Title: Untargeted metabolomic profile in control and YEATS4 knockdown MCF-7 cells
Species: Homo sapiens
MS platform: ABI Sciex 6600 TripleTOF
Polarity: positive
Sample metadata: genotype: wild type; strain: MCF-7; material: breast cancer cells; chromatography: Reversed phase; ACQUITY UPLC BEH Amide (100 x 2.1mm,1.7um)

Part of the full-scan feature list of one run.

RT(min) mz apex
4.00 214.962 3.8e3
4.00 270.068 2.3e3
4.00 444.985 2.1e3
4.01 240.995 5.2e3
4.01 100.938 3.3e3
4.01 218.101 2.8e3
4.01 274.986 2.2e3
4.01 145.081 2.1e3
4.02 252.180 4.1e3
4.03 104.110 5.4e3
4.03 238.102 2.2e3
4.03 276.059 2.2e3
4.03 538.176 2.2e3
4.04 252.598 3.5e3
4.04 175.125 3.5e3
4.04 374.154 3.3e3
4.04 337.123 3.1e3
4.04 318.149 3.1e3
4.04 359.201 2.5e3
4.04 229.094 2.3e3
4.04 283.139 2.1e3
4.04 386.183 2.0e3
4.04 450.262 1.7e3
4.05 319.165 1.6e4
4.05 170.054 1.5e4
4.05 304.174 1.5e4
4.05 260.062 1.1e4
4.05 361.179 1.1e4
4.05 222.105 1.1e4
4.05 320.130 9.0e3
4.05 204.093 8.2e3
4.05 416.277 7.9e3
4.05 432.256 7.9e3
4.05 345.200 7.2e3
4.05 504.190 6.4e3
4.05 293.167 6.1e3
4.05 302.664 5.1e3
4.05 410.071 4.9e3
4.05 186.082 4.6e3
4.05 301.657 4.6e3
4.05 377.690 3.8e3
4.05 473.222 3.5e3
4.05 305.149 3.4e3
4.05 585.326 3.3e3
4.05 228.098 3.2e3
4.05 514.247 2.5e3
4.05 770.352 2.4e3
4.05 623.285 2.3e3
4.05 286.177 2.3e3
4.05 348.065 2.2e3
4.05 321.126 2.2e3
4.05 487.196 2.1e3
4.05 461.681 2.0e3
4.05 387.190 1.9e3
4.05 479.209 1.9e3
4.05 488.214 1.8e3
4.05 366.706 1.7e3
4.05 543.201 1.7e3
4.05 530.229 1.6e3
4.05 471.713 1.6e3
4.05 131.707 1.6e3
4.05 353.207 1.5e3
4.05 601.304 1.5e3
4.07 214.100 1.4e4
4.07 174.045 8.5e3
4.07 605.171 7.4e3
4.07 453.159 4.3e3
4.07 138.059 3.8e3
4.07 527.191 3.6e3
4.07 130.101 3.4e3
4.07 343.161 3.2e3
4.07 237.114 3.2e3
4.07 426.045 2.9e3
4.07 383.149 2.4e3
4.07 168.071 2.1e3
4.07 423.177 2.0e3
4.07 409.073 1.8e3
4.07 176.071 1.6e3
4.07 98.073 1.5e3
4.08 399.127 7.8e3
4.08 382.082 5.0e3
4.08 70.067 2.1e3
4.09 297.166 3.1e3
4.09 314.193 2.7e3
4.10 363.177 2.4e3
4.10 329.054 1.5e3
4.11 358.221 3.3e3
4.11 286.986 2.4e3
4.13 402.249 2.9e3
4.13 139.102 2.8e3
4.14 159.118 7.7e3
4.14 245.069 2.3e3
4.15 136.066 6.7e3
4.15 219.141 4.6e3
4.15 246.104 1.9e3
4.15 446.277 1.8e3
4.15 208.177 1.5e3
4.16 223.115 1.3e4
4.16 253.137 1.2e4
4.16 118.090 1.1e4
4.16 275.121 8.2e3
4.16 229.163 4.2e3
4.18 307.135 6.4e3
4.18 204.041 5.9e3
4.18 338.981 2.9e3
4.18 362.037 2.4e3
4.19 214.961 4.3e3
4.19 414.971 2.7e3
4.19 317.116 2.3e3
4.19 198.984 1.5e3
4.20 148.118 3.4e3
4.21 60.082 5.8e3
4.21 270.212 5.7e3
4.22 207.214 1.2e4
4.22 454.225 3.4e3
4.22 514.250 3.0e3
4.22 402.672 2.6e3
4.22 552.212 1.5e3
4.23 214.100 1.5e4
4.23 319.167 1.4e4
4.23 235.605 1.2e4
4.23 323.137 1.1e4
4.23 361.178 1.0e4
4.23 416.278 8.4e3
4.23 285.176 8.0e3
4.23 342.184 7.3e3
4.23 320.131 6.8e3
4.23 432.254 6.4e3
4.23 385.680 6.0e3
4.23 504.190 4.5e3
4.23 623.288 3.4e3
4.23 585.328 3.4e3
4.23 228.098 3.3e3
4.23 229.094 3.2e3
4.23 451.229 3.1e3
4.23 377.689 3.0e3
4.23 383.150 2.9e3
4.23 244.611 2.8e3
4.23 601.306 2.3e3
4.23 337.122 2.2e3
4.23 530.232 1.6e3
4.23 153.026 1.6e3
4.24 170.054 1.5e4
4.24 399.126 7.8e3
4.24 103.797 7.1e3
4.24 293.168 4.9e3
4.24 345.202 4.7e3
4.24 305.146 2.6e3
4.24 195.104 2.3e3
4.24 542.248 2.0e3
4.24 131.707 1.6e3
4.24 699.278 1.5e3
4.24 250.048 1.5e3
4.25 257.157 4.7e3
4.25 247.211 4.0e3
4.25 287.138 3.7e3
4.25 156.047 3.5e3
4.25 235.172 3.2e3
4.25 497.243 2.9e3
4.25 313.075 2.1e3
4.25 88.078 2.1e3
4.25 341.148 1.6e3
4.27 389.174 8.6e3
4.27 184.103 8.6e3
4.27 558.221 8.1e3
4.27 477.194 7.1e3
4.27 373.197 3.9e3
4.27 90.057 3.5e3
4.27 364.141 2.5e3
4.27 299.103 2.3e3
4.27 279.616 2.3e3
4.27 276.085 1.8e3
4.27 375.156 1.7e3
4.28 416.072 2.4e3
4.28 487.152 2.1e3
4.29 252.061 1.1e4
4.29 248.088 3.6e3
4.29 189.140 2.5e3
4.30 141.044 3.9e3
4.30 180.984 3.3e3
4.30 260.967 2.5e3
4.30 481.134 1.6e3
4.30 270.071 1.5e3
4.31 338.982 4.0e3
4.31 236.082 2.3e3
4.31 323.002 2.1e3
4.31 286.987 2.1e3
4.31 298.003 2.0e3
4.31 178.093 1.6e3
4.31 244.027 1.5e3
4.32 157.022 8.0e3
4.32 83.000 6.4e3
4.32 312.072 5.2e3
4.32 204.041 4.6e3
4.32 286.039 4.6e3
4.32 156.043 3.4e3
4.32 111.007 2.5e3
4.32 486.045 2.2e3
4.32 216.098 1.8e3
4.32 282.025 1.6e3
